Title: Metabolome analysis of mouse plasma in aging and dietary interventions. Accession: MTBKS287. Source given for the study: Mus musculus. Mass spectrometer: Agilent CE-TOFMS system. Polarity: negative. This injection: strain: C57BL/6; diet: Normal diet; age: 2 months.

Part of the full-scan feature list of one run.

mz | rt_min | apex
119.516 | 23.85 | 1.7e4
59.680 | 23.85 | 1.3e4
118.939 | 23.87 | 1.9e3
121.689 | 23.87 | 1.7e3
60.442 | 23.88 | 4.3e3
61.518 | 23.88 | 1.7e3
58.941 | 23.89 | 4.8e3
194.989 | 23.89 | 1.9e3
60.650 | 23.90 | 3.4e3
120.754 | 23.90 | 3.2e3
58.490 | 23.90 | 2.1e3
58.776 | 23.91 | 4.0e3
60.627 | 23.92 | 3.6e3
60.166 | 23.93 | 6.7e3
123.990 | 23.93 | 1.6e3
60.184 | 23.95 | 6.9e3
121.483 | 23.95 | 1.8e3
58.937 | 23.96 | 4.5e3
61.208 | 23.96 | 2.4e3
682.023 | 23.96 | 1.8e3
144.996 | 23.96 | 1.7e3
92.191 | 23.97 | 4.2e3
121.535 | 23.97 | 1.7e3
60.994 | 23.98 | 1.7e4
60.537 | 23.98 | 3.7e3
120.984 | 23.98 | 2.4e3
61.436 | 23.98 | 1.9e3
59.648 | 23.99 | 1.4e4
120.664 | 23.99 | 3.3e3
62.031 | 23.99 | 2.5e3
92.314 | 24.00 | 2.9e3
123.994 | 24.00 | 1.8e3
118.192 | 24.01 | 2.2e3
118.066 | 24.01 | 1.9e3
60.555 | 24.02 | 3.8e3
119.490 | 24.03 | 1.9e4
118.236 | 24.03 | 2.1e3
118.603 | 24.05 | 1.8e3
59.680 | 24.06 | 1.3e4
60.328 | 24.07 | 5.0e3
118.312 | 24.07 | 1.9e3
119.988 | 24.08 | 6.3e3
61.135 | 24.08 | 2.6e3
194.984 | 24.08 | 2.4e3
120.549 | 24.09 | 3.7e3
60.890 | 24.10 | 2.6e3
118.122 | 24.10 | 2.0e3
61.390 | 24.10 | 1.9e3
59.979 | 24.11 | 1.6e4
106.021 | 24.11 | 1.9e3
61.441 | 24.12 | 1.8e3
121.458 | 24.14 | 1.8e3
120.842 | 24.15 | 2.7e3
682.021 | 24.15 | 1.9e3
118.882 | 24.15 | 1.8e3
92.162 | 24.16 | 5.3e3
61.236 | 24.16 | 2.2e3
124.035 | 24.16 | 1.6e3
59.983 | 24.19 | 1.5e4
61.089 | 24.19 | 3.3e3
60.211 | 24.20 | 6.2e3
61.308 | 24.20 | 2.1e3
61.363 | 24.20 | 2.0e3
118.622 | 24.20 | 1.9e3
121.644 | 24.20 | 1.6e3
62.024 | 24.21 | 2.4e3
60.234 | 24.22 | 6.1e3
60.809 | 24.22 | 3.0e3
121.394 | 24.22 | 2.0e3
61.500 | 24.22 | 1.7e3
58.941 | 24.24 | 4.4e3
58.883 | 24.24 | 4.2e3
118.553 | 24.24 | 1.8e3
92.582 | 24.24 | 1.6e3
58.740 | 24.25 | 4.3e3
60.501 | 24.25 | 4.1e3
118.085 | 24.26 | 2.0e3
61.527 | 24.26 | 1.8e3
137.043 | 24.26 | 1.7e3
59.842 | 24.27 | 9.4e3
60.093 | 24.28 | 1.0e4
60.265 | 24.28 | 5.9e3
134.044 | 24.28 | 2.7e3
92.470 | 24.28 | 2.1e3
61.372 | 24.29 | 1.9e3
119.479 | 24.30 | 1.9e4
92.313 | 24.31 | 3.1e3
144.996 | 24.32 | 1.9e3
60.509 | 24.34 | 3.8e3
60.537 | 24.35 | 3.8e3
120.562 | 24.35 | 3.6e3
118.730 | 24.35 | 1.8e3
61.664 | 24.35 | 1.6e3
60.184 | 24.36 | 7.1e3
92.269 | 24.36 | 3.6e3
92.191 | 24.37 | 4.7e3
61.213 | 24.37 | 2.4e3
121.612 | 24.37 | 1.7e3
92.133 | 24.38 | 9.7e3
58.528 | 24.38 | 2.9e3
123.993 | 24.38 | 1.8e3
92.593 | 24.38 | 1.6e3
58.731 | 24.39 | 4.1e3
120.926 | 24.39 | 2.8e3
118.590 | 24.39 | 1.7e3
58.874 | 24.40 | 4.2e3
61.719 | 24.40 | 1.6e3
92.224 | 24.41 | 4.0e3
118.344 | 24.41 | 2.1e3
194.989 | 24.41 | 1.8e3
61.696 | 24.44 | 1.6e3
124.035 | 24.44 | 1.6e3
91.039 | 24.45 | 3.0e3
77.022 | 24.45 | 1.6e3
92.571 | 24.45 | 1.6e3
120.817 | 24.46 | 2.8e3
61.463 | 24.47 | 1.9e3
118.927 | 24.47 | 1.7e3
118.622 | 24.48 | 1.7e3
120.856 | 24.49 | 2.7e3
123.993 | 24.50 | 1.8e3
120.173 | 24.51 | 7.5e3
60.184 | 24.52 | 6.9e3
120.268 | 24.52 | 5.5e3
60.396 | 24.54 | 4.6e3
120.805 | 24.54 | 2.8e3
121.220 | 24.55 | 2.2e3
61.199 | 24.58 | 2.4e3
60.202 | 24.59 | 6.3e3
118.223 | 24.59 | 2.0e3
118.413 | 24.59 | 1.9e3
155.004 | 24.59 | 1.6e3
61.610 | 24.59 | 1.6e3
59.720 | 24.60 | 1.2e4
59.878 | 24.60 | 8.4e3
58.967 | 24.60 | 4.4e3
194.984 | 24.60 | 2.3e3
58.941 | 24.61 | 4.7e3
60.618 | 24.61 | 3.5e3
60.392 | 24.62 | 4.5e3
61.236 | 24.64 | 2.5e3
59.983 | 24.65 | 1.6e4
59.941 | 24.65 | 7.7e3
61.090 | 24.65 | 3.2e3
92.487 | 24.65 | 2.1e3
91.036 | 24.65 | 1.8e3
92.147 | 24.66 | 9.8e3
92.218 | 24.66 | 4.4e3
61.322 | 24.66 | 2.2e3
118.964 | 24.66 | 1.8e3
60.130 | 24.68 | 8.6e3
61.213 | 24.68 | 2.4e3
121.220 | 24.68 | 2.2e3
61.295 | 24.68 | 2.1e3
60.297 | 24.69 | 5.5e3
120.901 | 24.69 | 2.5e3
118.927 | 24.69 | 1.7e3
120.274 | 24.71 | 5.9e3
144.991 | 24.71 | 2.2e3
61.154 | 24.73 | 2.4e3
120.173 | 24.74 | 7.3e3
119.988 | 24.75 | 6.3e3
60.998 | 24.77 | 1.8e4
61.090 | 24.77 | 3.1e3
121.143 | 24.77 | 2.7e3
91.036 | 24.77 | 1.7e3
59.815 | 24.78 | 9.3e3
60.193 | 24.78 | 6.5e3
121.438 | 24.78 | 1.8e3
60.184 | 24.80 | 6.8e3
60.166 | 24.80 | 6.8e3
120.549 | 24.80 | 4.0e3
58.651 | 24.80 | 3.8e3
59.982 | 24.81 | 1.6e4
61.163 | 24.81 | 2.4e3
92.133 | 24.83 | 1.1e4
134.043 | 24.83 | 2.6e3
120.555 | 24.84 | 3.8e3
62.030 | 24.84 | 2.5e3
118.863 | 24.84 | 1.6e3
58.820 | 24.85 | 4.2e3
58.941 | 24.86 | 4.7e3
118.565 | 24.86 | 1.8e3
118.819 | 24.86 | 1.7e3
60.406 | 24.88 | 4.6e3
121.304 | 24.88 | 2.1e3
60.328 | 24.89 | 5.4e3
194.989 | 24.89 | 2.0e3
121.599 | 24.90 | 1.7e3
120.204 | 24.91 | 7.2e3
61.090 | 24.91 | 3.0e3
60.998 | 24.93 | 1.8e4
60.763 | 24.93 | 3.0e3
59.979 | 24.94 | 1.6e4
119.479 | 24.95 | 1.8e4
61.363 | 24.95 | 2.1e3
61.527 | 24.95 | 1.7e3
60.759 | 24.96 | 3.2e3
91.037 | 24.96 | 2.2e3
92.493 | 24.96 | 2.0e3
